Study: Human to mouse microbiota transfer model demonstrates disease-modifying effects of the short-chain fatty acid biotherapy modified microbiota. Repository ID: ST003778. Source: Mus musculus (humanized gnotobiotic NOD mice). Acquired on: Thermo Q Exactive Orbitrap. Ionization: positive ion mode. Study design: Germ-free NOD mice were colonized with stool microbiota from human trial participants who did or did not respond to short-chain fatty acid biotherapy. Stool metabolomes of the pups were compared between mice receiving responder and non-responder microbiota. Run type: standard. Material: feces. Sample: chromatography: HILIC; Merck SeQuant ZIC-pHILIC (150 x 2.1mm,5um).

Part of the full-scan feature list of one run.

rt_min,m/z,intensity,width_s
1.06,98.0714,1.5e6,4
1.06,101.0711,1.1e6,4
1.06,140.0822,7.2e5,4
1.06,112.0872,6.8e5,4
1.06,113.0712,6.6e5,4
1.06,110.0715,4.8e5,4
1.06,117.0661,4.4e5,4
1.60,140.0822,1.2e6,4
1.60,122.0716,7.1e5,4
1.60,137.0825,6.8e5,4
1.60,123.0668,6.1e5,9
1.60,151.0975,5.5e5,4
1.60,124.0873,5.3e5,4
1.60,112.0872,5.2e5,4
1.60,126.0665,5.0e5,5
1.60,165.0781,4.5e5,4
1.60,138.0666,4.4e5,4
1.60,154.0979,4.4e5,5
1.60,110.0715,4.2e5,4
2.83,98.0714,4.7e5,4
3.22,462.1474,5.4e6,19
3.27,445.1209,1.5e6,20
3.28,480.1579,1.0e6,24
3.30,391.2847,9.4e5,34
3.32,403.2333,5.0e5,24
3.33,515.1864,8.0e5,27
3.35,389.1123,5.5e6,28
3.35,372.1025,4.6e5,28
3.36,406.1390,2.1e6,28
3.36,226.1806,5.8e5,35
3.38,379.2384,1.4e6,26
3.43,371.1016,1.3e6,28
3.43,407.1394,7.6e5,28
3.44,338.3422,6.8e6,28
3.44,307.2272,5.9e5,25
3.44,408.1368,4.7e5,26
3.44,281.0507,4.5e5,27
3.44,295.2268,4.4e5,19
3.47,297.0828,3.9e6,27
3.47,325.2378,1.0e6,21
3.47,430.2440,5.6e5,26
3.47,271.2272,4.3e5,23
3.49,303.2898,4.2e6,28
3.49,333.1195,1.2e6,20
3.49,280.1631,6.3e5,28
3.49,336.3276,6.1e5,31
3.49,161.0965,5.6e5,33
3.49,330.2645,4.8e5,20
3.49,526.3233,4.4e5,25
3.50,322.0781,8.2e5,30
3.50,281.2844,4.3e5,30
3.52,277.1805,6.9e5,25
3.54,320.3164,2.3e6,28
3.54,248.0594,1.4e6,34
3.54,304.2933,8.9e5,27
3.54,310.3108,8.1e5,31
3.54,279.2322,8.0e5,20
3.54,334.1174,7.5e5,24
3.55,332.1200,4.9e6,27
3.55,306.3007,1.7e6,29
3.55,438.2343,7.5e5,27
3.55,253.2531,7.0e5,28
3.55,299.0621,6.5e5,31
3.55,267.1722,4.9e5,22
3.57,279.1595,3.8e6,30
3.57,315.0935,1.7e6,26
3.57,289.2741,1.6e6,28
3.57,291.2534,1.1e6,25
3.57,275.2586,1.1e6,25
3.57,256.2640,6.5e5,34
3.57,458.2354,4.6e5,27
3.58,299.0804,5.6e5,29
3.60,280.2639,2.0e6,32
3.60,282.2795,1.7e6,29
3.60,292.2850,1.2e6,25
3.60,332.2799,8.4e5,26
3.60,253.2167,4.4e5,27
3.61,432.2387,8.2e6,29
3.61,415.2120,4.7e6,31
3.61,308.2799,2.5e6,23
3.61,368.2274,1.2e6,22
3.61,225.0604,9.9e5,26
3.61,205.0866,5.2e5,36
3.61,307.3042,4.2e5,25
3.63,224.0638,1.5e6,28
3.63,295.0970,8.2e5,16
3.63,225.0438,5.5e5,31
3.63,119.0858,4.6e5,35
3.64,150.0270,4.4e5,25
3.66,223.0642,8.8e6,29
3.66,264.1528,2.2e6,18
3.66,308.1345,9.0e5,16
3.68,173.0813,1.4e6,22
3.68,192.1834,1.1e6,23
3.68,380.1497,4.6e5,19
3.68,199.1699,4.6e5,43
3.69,153.1277,4.1e6,24
3.69,135.1171,3.3e6,25
3.69,335.0687,7.8e5,29
3.69,219.1749,7.6e5,73
